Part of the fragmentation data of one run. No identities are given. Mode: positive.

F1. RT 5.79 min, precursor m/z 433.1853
TOP (> 50 %): 433.1902
HIGH (20–50 %): 415.1737 369.1701
MID (5–20 %): 387.1818 351.1597 397.1621 323.1643 123.0806 159.1169 309.1472 105.0699 107.0857 281.1538 327.1585 147.0807 379.1926 109.0648 161.0965

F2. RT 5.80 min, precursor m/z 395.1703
TOP (> 50 %): 377.1591 331.1540 395.1669 313.1427 359.1490 285.1482
HIGH (20–50 %): 303.1584 243.1372 271.1324 145.1014 109.0650 349.1653 225.1281 119.0855 257.1534 317.1385 313.1797 171.1168

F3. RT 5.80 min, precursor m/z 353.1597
TOP (> 50 %): 335.1488 289.1434 271.1329 317.1384 353.1577 243.1380
HIGH (20–50 %): 307.1538 229.1225 261.1485 187.1120 317.1745 201.1273 159.1169 275.1275 145.1015 173.0964 107.0857 335.1852

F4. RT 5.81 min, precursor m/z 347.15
TOP (> 50 %): 347.1479
HIGH (20–50 %): 329.1382 329.1752 301.1434 283.1325
MID (5–20 %): 255.1380 283.1690 301.1794 311.1641 197.1322 119.0858 199.1119 269.1539 213.1277 157.1019 241.1225 145.1015 171.1170

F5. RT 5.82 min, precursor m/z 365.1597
TOP (> 50 %): 365.1579 347.1496 301.1432 319.1543
HIGH (20–50 %): 255.1381 329.1382 273.1487 283.1332 347.1863 329.1751 213.1274 259.1331 171.1168 119.0856 107.0857 241.1228 157.1015 283.1692

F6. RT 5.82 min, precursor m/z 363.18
TOP (> 50 %): 363.1799
HIGH (20–50 %): 345.1703 299.1639 327.1590 345.1328 317.1385
MID (5–20 %): 317.1756 299.1276 281.1538 271.1327 157.1013 285.1483 257.1538 271.1668 229.1226 145.1015 197.1328 171.1167

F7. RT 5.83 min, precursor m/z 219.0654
TOP (> 50 %): 175.0756
HIGH (20–50 %): 160.0521
MID (5–20 %): 219.0654 205.0497 187.0392 143.0494 159.0442 91.0544
LOW (≤ 5 %): 115.0543 116.0621 159.1169 145.1012 131.0494 173.1326 173.0955 119.0493 131.0859 105.0701

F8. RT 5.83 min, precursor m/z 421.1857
TOP (> 50 %): 421.1862
HIGH (20–50 %): 403.1783 357.1700 375.1820 385.1631 339.1601 311.1635
MID (5–20 %): 157.1012 269.1540 109.0650 95.0493 367.1542 297.1480 403.1359 145.1016 107.0858 329.1752 255.1382

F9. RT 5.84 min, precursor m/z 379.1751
TOP (> 50 %): 379.1743
HIGH (20–50 %): 361.1652 315.1589 343.1547 297.1482 333.1700 269.1534
MID (5–20 %): 171.1171 287.1642 157.1012 361.1269 325.1436 273.1482 241.1230 213.1273 255.1384 227.1438 315.1220

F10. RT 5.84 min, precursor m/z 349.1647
TOP (> 50 %): 349.1642 331.1543
HIGH (20–50 %): 285.1484 303.1589 257.1539 313.1432 243.1380
MID (5–20 %): 331.1912 267.1381 145.1013 159.1173 197.1329 171.1172 229.1224 271.1330 285.1840 215.1069 331.1172

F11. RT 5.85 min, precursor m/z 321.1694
TOP (> 50 %): 321.1691 303.1591
HIGH (20–50 %): 257.1539 275.1642 303.1227 285.1487 275.1279 157.1014 229.1225 159.1171 257.1176 243.1380
MID (5–20 %): 215.1431 175.1117 171.1171 173.0963 173.1328 145.1014

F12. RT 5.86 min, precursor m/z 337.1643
TOP (> 50 %): 337.1637 319.1541 273.1485 301.1430
HIGH (20–50 %): 255.1379 245.1540 291.1591 231.1381 227.1429 157.1015 171.1170 185.1329 145.1014 213.1277 159.1168 259.1327 203.1065 119.0857

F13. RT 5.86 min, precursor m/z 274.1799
TOP (> 50 %): 274.1801
HIGH (20–50 %): 112.0759
MID (5–20 %): 178.1228 160.1122 174.1279 82.0653
LOW (≤ 5 %): 188.1433 94.0652 272.1644 189.1515 146.0965 134.0969 105.0699 119.0855 145.1012 148.1123 93.0699 133.1012

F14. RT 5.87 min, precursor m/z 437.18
TOP (> 50 %): 373.1644 419.1669 401.1545 355.1518 391.1771 355.1936 327.1586
HIGH (20–50 %): 383.1429 133.1014 107.0857 145.1020 215.1075 309.1527 83.0493 313.1432 161.0964 171.1169 159.0805

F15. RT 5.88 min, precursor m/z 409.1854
TOP (> 50 %): 409.1827 377.1578 327.1590 345.1707 373.1653 391.1772 299.1640 157.1019
HIGH (20–50 %): 171.1169 119.0856 285.1490 133.1013 355.1543 107.0856 391.1370 145.1013 309.1484 203.1069

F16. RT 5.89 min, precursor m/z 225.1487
TOP (> 50 %): 207.1381 85.0285 123.1169
HIGH (20–50 %): 225.1485 141.0911
MID (5–20 %): 149.0963 121.1013 107.0856 151.0756 123.0806 179.1068 165.0914 109.0650 189.1276 125.0962 167.1068 95.0856 119.0856

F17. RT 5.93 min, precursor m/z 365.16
TOP (> 50 %): 365.1579 347.1492 301.1429
HIGH (20–50 %): 319.1541 329.1377 283.1328 255.1383 135.0807 329.1749 347.1857 301.1790 273.1484 145.1013 171.1167 283.1688 241.1225 213.1278 107.0856

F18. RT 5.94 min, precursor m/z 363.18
TOP (> 50 %): 363.1799 345.1704
HIGH (20–50 %): 299.1638 327.1595 345.1330 317.1751 317.1389 281.1537 299.1278
MID (5–20 %): 119.0856 157.1011 229.1223 199.1121 257.1531 271.1687 171.1168 253.1596 271.1331

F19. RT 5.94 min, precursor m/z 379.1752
TOP (> 50 %): 379.1744 361.1656
HIGH (20–50 %): 315.1589 343.1548 333.1697 269.1536 297.1479 287.1640
MID (5–20 %): 255.1382 361.2433 145.1015 187.1118 301.1433 171.1171 227.1428 157.1016 119.0856 361.1269

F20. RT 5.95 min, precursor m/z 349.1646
TOP (> 50 %): 349.1642 331.1540
HIGH (20–50 %): 285.1486 303.1591 313.1430 257.1540 267.1385 243.1375
MID (5–20 %): 331.1912 97.0648 157.1012 159.1169 197.1324 239.1429 119.0854 171.1171 145.1011 135.0806

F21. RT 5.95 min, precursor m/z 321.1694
TOP (> 50 %): 321.1692 303.1588
HIGH (20–50 %): 257.1537 285.1486 275.1643 303.1223 215.1434 275.1283 261.1481 145.1013 243.1383 157.1013 229.1229 173.1326
MID (5–20 %): 201.1275 257.1176 123.0805 173.0965

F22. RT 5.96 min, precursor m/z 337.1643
TOP (> 50 %): 337.1632 319.1539 273.1483
HIGH (20–50 %): 301.1429 255.1376 231.1374 245.1537 291.1590 227.1438 159.1171 259.1329 213.1272 145.1013 119.0857 109.0649 107.0855
MID (5–20 %): 175.1116 185.1323

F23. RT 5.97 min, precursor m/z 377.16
TOP (> 50 %): 377.1581
HIGH (20–50 %): 359.1492 313.1434
MID (5–20 %): 331.1544 359.1865 285.1486 313.1798 267.1381 341.1419 341.1732 157.1017 119.0854 271.1328 171.1168 173.0965 109.0651 243.1388 295.1700

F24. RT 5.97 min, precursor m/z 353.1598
TOP (> 50 %): 335.1481 317.1385 289.1436 353.1574 271.1333 243.1383 307.1543
HIGH (20–50 %): 317.1751 229.1227 261.1484 159.1169 335.1851 187.1115 109.0652 107.0857 201.1276 247.1332 245.1537

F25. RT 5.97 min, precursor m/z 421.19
TOP (> 50 %): 421.1872
HIGH (20–50 %): 403.1754 357.1699 339.1595 385.1635 375.1820 311.1642
MID (5–20 %): 197.1326 109.0648 329.1752 297.1482 119.0860 171.1173 343.1520 315.1598 107.0857 283.1327 293.1537

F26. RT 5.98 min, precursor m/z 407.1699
TOP (> 50 %): 407.1685
HIGH (20–50 %): 389.1553 343.1544 361.1654 325.1432 371.1891 297.1490 371.1479 315.1590 389.2057
MID (5–20 %): 343.1917 325.1805 269.1535 255.1378 171.1172 283.1694 283.1328 173.0964

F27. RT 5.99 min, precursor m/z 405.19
TOP (> 50 %): 405.1904
HIGH (20–50 %): 387.1833 341.1753 387.1355
MID (5–20 %): 369.1712 157.1012 323.1648 295.1690 119.0859 341.1385 107.0857 281.1532 359.1845 145.1013 313.1425 345.2276 171.1170 295.1329

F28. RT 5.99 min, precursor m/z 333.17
TOP (> 50 %): 333.1695
HIGH (20–50 %): 133.1013 315.1590 287.1643 269.1538 297.1850 105.0699 171.1174 159.1170 119.0856 145.1013 297.1485 213.1278 93.0699 81.0701 157.1013 315.1963 315.1219

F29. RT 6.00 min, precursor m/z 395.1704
TOP (> 50 %): 331.1544 377.1572 359.1495 313.1432 285.1487 303.1588 349.1653
HIGH (20–50 %): 271.1328 289.1436 359.1869 243.1386 109.0648 335.1495 267.1394 377.1980 171.1171 341.1387 107.0856

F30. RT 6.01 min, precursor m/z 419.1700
TOP (> 50 %): 419.1644
HIGH (20–50 %): 401.1520
MID (5–20 %): 355.1516 373.1619 401.1953 107.0856 355.1897 383.1430 383.1876 337.1775 119.0854 281.1513 309.1461 357.1658 309.1827 135.0802 267.1369 183.1162

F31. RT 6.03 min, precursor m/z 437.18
TOP (> 50 %): 419.1628 373.1622 107.0857 327.1595 401.1549 109.0646 391.1759 145.1013 355.1552 119.0856 161.0959
HIGH (20–50 %): 171.1165 121.1017 401.1979 313.1430 159.0809 157.1017 383.1480

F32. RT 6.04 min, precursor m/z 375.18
TOP (> 50 %): 375.1801
HIGH (20–50 %): 357.1700 311.1639 329.1753 357.1317
MID (5–20 %): 339.1595 283.1641 157.1016 283.1375 187.1118 255.1368 329.1386 183.1177 311.1281 171.1173 107.0858 159.1163 269.1533

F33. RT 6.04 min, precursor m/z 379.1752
TOP (> 50 %): 379.1749 361.1650
HIGH (20–50 %): 315.1587 343.1548 297.1484 333.1699 269.1537 287.1641 171.1168
MID (5–20 %): 157.1014 173.0966 213.1272 109.0648 273.1482 255.1374 119.0854 145.1013 361.1267

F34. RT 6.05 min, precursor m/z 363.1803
TOP (> 50 %): 363.1796
HIGH (20–50 %): 345.1701 299.1638 327.1590 345.1324
MID (5–20 %): 317.1747 271.1679 281.1534 257.1539 299.1276 317.1385 285.1481 145.1013 171.1165 271.1360 157.1017 303.1586 229.1230

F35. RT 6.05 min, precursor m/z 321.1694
TOP (> 50 %): 321.1690 303.1592
HIGH (20–50 %): 257.1538 285.1486 275.1645 243.1378 303.1222 145.1012 157.1015
MID (5–20 %): 159.1172 229.1228 171.1171 215.1437 173.0963 261.1488 275.1282 229.1586 201.1270

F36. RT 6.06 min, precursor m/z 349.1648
TOP (> 50 %): 349.1635 331.1541
HIGH (20–50 %): 285.1485 303.1590 257.1540 313.1431 331.1907 243.1379 157.1013
MID (5–20 %): 313.1797 239.1436 107.0856 289.1436 267.1380 145.1011 159.1172 171.1172 133.1012

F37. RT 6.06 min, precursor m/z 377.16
TOP (> 50 %): 377.1579
HIGH (20–50 %): 359.1489 331.1544 313.1432
MID (5–20 %): 341.1756 359.1863 285.1489 313.1799 341.1385 267.1382 295.1325 133.1015 157.1016 119.0858 295.1688 269.1534 135.0803 225.1277

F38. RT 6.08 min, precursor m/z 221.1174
TOP (> 50 %): 193.1225 221.1171 179.1068
HIGH (20–50 %): 161.0963 175.1118 99.0441 137.0962 133.1013 163.0755 147.1170
MID (5–20 %): 203.1039 137.0598 135.0805 107.0855 119.0857 105.0700 151.1121 165.0549

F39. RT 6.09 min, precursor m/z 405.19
TOP (> 50 %): 405.1903
HIGH (20–50 %): 387.1811 341.1753
MID (5–20 %): 323.1645 369.1689 387.1346 359.1869 295.1691 313.1427 341.1384 157.1014 121.1013 359.1443 173.0960 135.0806 133.1018 313.1801 171.1172

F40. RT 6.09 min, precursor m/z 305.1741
TOP (> 50 %): 305.1743
HIGH (20–50 %): 221.1175 287.1642
MID (5–20 %): 259.1694 287.1281 245.1537 269.1536 203.1064 259.1323 247.1330 159.1167 187.1117 241.1590 213.1278 157.1012 137.0596 227.1435 231.1384

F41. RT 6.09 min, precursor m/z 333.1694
TOP (> 50 %): 333.1693 315.1588
HIGH (20–50 %): 287.1640 269.1537
MID (5–20 %): 315.1226 227.1435 297.1481 119.0856 287.1282 273.1489 157.1014 145.1013 171.1172 241.1593 133.1013 199.1120 243.1369 187.1120

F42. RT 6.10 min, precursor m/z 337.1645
TOP (> 50 %): 337.1638 319.1539 273.1486
HIGH (20–50 %): 301.1432 291.1590 245.1542 255.1381 231.1380 145.1012 107.0855 159.1170 227.1435 259.1329 157.1013 171.1169
MID (5–20 %): 217.1228 185.1328 133.1011

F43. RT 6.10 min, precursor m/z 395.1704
TOP (> 50 %): 377.1598 331.1540 313.1432 359.1490 285.1484 349.1657
HIGH (20–50 %): 271.1327 159.1170 303.1584 377.2056 157.1012 359.1864 145.1019 123.0806 171.1167 299.1265 243.1384 313.1800

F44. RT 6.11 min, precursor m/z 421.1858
TOP (> 50 %): 421.1859
HIGH (20–50 %): 403.1742 357.1703 339.1596 385.1613 375.1811 173.0960
MID (5–20 %): 311.1642 119.0856 161.0965 107.0857 329.1756 297.1480 385.2027 159.1167 343.1547 105.0701 123.0807

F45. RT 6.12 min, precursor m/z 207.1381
TOP (> 50 %): 123.0805 207.1381
HIGH (20–50 %): 189.1275
MID (5–20 %): 149.0963 83.0493 171.1169 119.0856 165.1274 147.1170 161.1326 161.0963 95.0856 121.1013 133.1013 107.0856 109.0649 189.0914 105.0700

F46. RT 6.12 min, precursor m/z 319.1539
TOP (> 50 %): 319.1529
HIGH (20–50 %): 301.1432 273.1487 255.1379
MID (5–20 %): 301.1798 227.1430 259.1324 213.1275 171.1168 157.1013 185.1322 135.0442 283.1685 283.1331 159.1168 119.0857 173.0960 143.0856

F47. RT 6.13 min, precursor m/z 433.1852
TOP (> 50 %): 433.1838
HIGH (20–50 %): 415.1709 369.1688
MID (5–20 %): 397.2090 397.1587 211.1131 387.1796 107.0854 351.1602 109.0650 341.1754 157.1011 415.2175 173.0966 147.0808 371.1852 171.1172 123.0807

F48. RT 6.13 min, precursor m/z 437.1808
TOP (> 50 %): 419.1641 373.1619 355.1524 401.1510 355.1918 107.0856 135.0807 109.0649
HIGH (20–50 %): 345.1700 119.0858 133.1017 383.1882 281.1526 105.0700 149.0963 229.1221 299.1640 145.1016

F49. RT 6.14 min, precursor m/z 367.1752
TOP (> 50 %): 303.1586 349.1644 285.1483 331.1538 367.1729 257.1537 243.1386
HIGH (20–50 %): 229.1225 119.0857 321.1690 289.1429 133.1012 107.0857 159.1169 145.1013 205.1224 123.0806 171.1168

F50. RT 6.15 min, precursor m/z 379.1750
TOP (> 50 %): 379.1735
HIGH (20–50 %): 361.1653 315.1589 343.1548 333.1701 297.1481
MID (5–20 %): 269.1536 287.1638 157.1013 255.1383 171.1167 273.1489 301.1433 119.0857 133.1009 173.0963 227.1433 135.0806

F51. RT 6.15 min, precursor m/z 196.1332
TOP (> 50 %): 178.1228 196.1334
MID (5–20 %): 150.0914
LOW (≤ 5 %): 113.9637 122.0964 105.0700 150.1275 131.9746 133.0649 107.0857 152.1068 136.0755 109.1014 149.9614 95.0856 163.0993

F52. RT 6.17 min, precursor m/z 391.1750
TOP (> 50 %): 149.0235 391.1741
HIGH (20–50 %): 373.1632
MID (5–20 %): 327.1596 345.1703 355.1545 309.1479 299.1642 327.1954 281.1537 183.1169 355.1920 373.2024 285.1486 107.0857 119.0856 309.1849 167.0340

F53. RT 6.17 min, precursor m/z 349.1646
TOP (> 50 %): 349.1635 331.1542 285.1483
HIGH (20–50 %): 303.1589 257.1534 313.1429 331.1909 243.1379 267.1379 197.1326 171.1169
MID (5–20 %): 157.1015 239.1434 159.1170 145.1013 119.0857 229.1227 289.1436

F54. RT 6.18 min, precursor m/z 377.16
TOP (> 50 %): 377.1580
HIGH (20–50 %): 129.0548 167.1434 239.1647 359.1489 331.1541 359.1867
MID (5–20 %): 313.1430 83.0494 313.1794 285.1488 341.1397 341.1763 107.0856 267.1379 225.1283 157.1014 171.1171

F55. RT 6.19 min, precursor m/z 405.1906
TOP (> 50 %): 405.1900
HIGH (20–50 %): 387.1817 369.1697 341.1753 323.1642
MID (5–20 %): 387.1417 359.1872 161.0966 157.1012 359.1490 295.1692 119.0856 107.0858 341.1383 299.1641 313.1737 313.1470 133.1013

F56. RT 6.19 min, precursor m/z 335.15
TOP (> 50 %): 335.1471
HIGH (20–50 %): 289.1434 317.1750 317.1382 271.1330 243.1381 303.8974 271.1688 299.1640 289.1796 159.1171
MID (5–20 %): 145.1014 157.1013 187.1121 171.1173 257.1531 183.1172 185.1327

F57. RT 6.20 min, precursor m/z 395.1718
TOP (> 50 %): 331.1543 377.1591 359.1478 313.1429 285.1487
HIGH (20–50 %): 93.0699 200.0702 349.1645 257.1537 359.1852 157.1014 313.1799 341.1761 271.1324 303.1586 267.1385 133.1014 171.1169

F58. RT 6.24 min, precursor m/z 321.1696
TOP (> 50 %): 321.1689 303.1588 257.1536
HIGH (20–50 %): 285.1485 275.1642 243.1380 171.1171 229.1587 303.1223 157.1014 133.1013 215.1436 159.1170 173.0965 261.1487
MID (5–20 %): 275.1279 229.1228 107.0856

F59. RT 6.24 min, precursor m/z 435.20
TOP (> 50 %): 417.1925 399.1824 371.1879 353.1757 107.0854 93.0698 105.0699 133.1012 157.1012 121.1012
HIGH (20–50 %): 389.1996 307.1690 149.0965 119.0855 135.0807 325.1801 95.0856 109.0651

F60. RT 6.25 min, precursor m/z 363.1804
TOP (> 50 %): 363.1795
HIGH (20–50 %): 345.1700 299.1641 327.1590 317.1750
MID (5–20 %): 119.0856 271.1689 105.0700 257.1535 107.0856 345.1324 317.1381 145.1014 133.1014 281.1532 109.1015 346.2021 197.1331

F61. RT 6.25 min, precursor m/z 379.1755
TOP (> 50 %): 379.1736 361.1647
HIGH (20–50 %): 315.1582 343.1546 297.1482 333.1702 269.1534 287.1641
MID (5–20 %): 255.1371 171.1170 273.1481 107.0856 157.1014 145.1012 301.1432 319.1554 159.1170 105.0701

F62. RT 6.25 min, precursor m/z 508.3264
TOP (> 50 %): 490.3169 110.0965
HIGH (20–50 %): 136.1123 472.3059
MID (5–20 %): 246.1854 434.3266 290.2111 410.3070 162.1279 262.2166 93.0700 416.3151 135.1043 202.1595 134.0964 122.0969
LOW (≤ 5 %): 120.0807 119.0857

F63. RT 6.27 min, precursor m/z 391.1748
TOP (> 50 %): 149.0236 391.1740
HIGH (20–50 %): 373.1657 345.1706 327.1591
MID (5–20 %): 355.1535 157.1014 167.0341 373.2100 299.1637 309.1481 281.1540 285.1480 119.0861 355.1914 171.1169 93.0702 133.1012

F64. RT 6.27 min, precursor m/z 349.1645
TOP (> 50 %): 349.1631
HIGH (20–50 %): 331.1538 285.1482 303.1587 257.1539 243.1380 313.1428
MID (5–20 %): 331.1908 313.1795 239.1429 267.1382 285.1844 171.1169 197.1323 107.0854 157.1015 215.1429 183.1171

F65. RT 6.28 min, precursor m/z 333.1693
TOP (> 50 %): 333.1692
HIGH (20–50 %): 315.1588 287.1643 269.1537
MID (5–20 %): 297.1480 157.1013 145.1015 171.1169 159.1174 107.0855 199.1118 241.1216 227.1433 315.1212 315.1956 133.1014 185.1325 213.1278

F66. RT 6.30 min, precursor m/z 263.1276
TOP (> 50 %): 217.1227 151.0755
HIGH (20–50 %): 263.1269 121.0649 235.1330 189.1275 135.0805 105.0700 175.1119
MID (5–20 %): 133.0650 83.0493 193.1224 199.1116 171.1170 161.1327 179.0704 147.1169 133.1013

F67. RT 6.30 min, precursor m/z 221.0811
TOP (> 50 %): 179.0705
HIGH (20–50 %): 221.0815
MID (5–20 %): 175.0757 193.0862 151.0756 147.0805 175.1117
LOW (≤ 5 %): 119.0857 162.0677 133.0648 203.1055 161.0964 133.1015 105.0701 203.0710 123.0804 161.1327 149.0964

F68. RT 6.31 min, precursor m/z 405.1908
TOP (> 50 %): 405.1896
HIGH (20–50 %): 387.1828 341.1759
MID (5–20 %): 359.1861 369.1698 295.1693 387.1422 323.1648 107.0857 161.0964 341.1380 119.0859 229.1230 157.1015 95.0856 121.1014 203.1070 173.0963

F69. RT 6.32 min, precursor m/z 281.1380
TOP (> 50 %): 281.1378 217.1227
HIGH (20–50 %): 263.1277 235.1331 151.0756 189.1275
MID (5–20 %): 135.0806 175.1121 193.1225 133.1013 245.1173 171.1167 105.0700 263.1635 107.0858 199.1120 119.0858 83.0492

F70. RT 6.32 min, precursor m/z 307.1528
TOP (> 50 %): 307.1523
HIGH (20–50 %): 261.1485 289.1435 243.1381
MID (5–20 %): 289.1794 159.1173 271.1690 271.1329 215.1429 109.0648 173.1326 187.1120 171.1167 145.1017 107.0858 133.1013 229.1229 157.1017

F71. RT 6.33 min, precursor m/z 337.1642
TOP (> 50 %): 337.1626 319.1538
HIGH (20–50 %): 273.1485 291.1587 301.1431 245.1538
MID (5–20 %): 255.1388 231.1382 259.1322 185.1328 107.0856 145.1013 217.1226 119.0858 109.0649 213.1277 227.1433 171.1170

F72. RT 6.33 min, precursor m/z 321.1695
TOP (> 50 %): 321.1688 303.1588
HIGH (20–50 %): 261.1484 257.1537 275.1643 285.1485 171.1170 243.1378
MID (5–20 %): 107.0856 159.1171 303.1224 229.1228 157.1012 229.1590 173.1326 175.1118 215.1436 201.1282

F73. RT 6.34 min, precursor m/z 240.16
TOP (> 50 %): 223.1332
HIGH (20–50 %): 205.1226 240.1581 139.0755 149.0601
MID (5–20 %): 111.0806 177.1276 123.0806 83.0493 93.0701 167.0705 95.0856 121.0648 113.0598 208.1338 125.0963
LOW (≤ 5 %): 97.0650 222.1490

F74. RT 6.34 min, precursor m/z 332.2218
TOP (> 50 %): 332.2225
HIGH (20–50 %): 112.0758 288.2320
MID (5–20 %): 94.0652 314.1430 314.2102 286.1485 82.0654
LOW (≤ 5 %): 107.0857 314.1766 204.1390 121.1012 105.0700 138.0916 95.0492 119.0858 205.1468 147.1170

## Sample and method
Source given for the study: environmental samples
Acquired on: Q Exactive
Study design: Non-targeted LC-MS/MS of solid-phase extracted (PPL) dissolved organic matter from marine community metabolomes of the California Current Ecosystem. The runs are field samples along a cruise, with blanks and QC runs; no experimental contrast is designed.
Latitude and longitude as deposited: 34.85 N, 121.48 W
Material: seawater dissolved organic matter
Method: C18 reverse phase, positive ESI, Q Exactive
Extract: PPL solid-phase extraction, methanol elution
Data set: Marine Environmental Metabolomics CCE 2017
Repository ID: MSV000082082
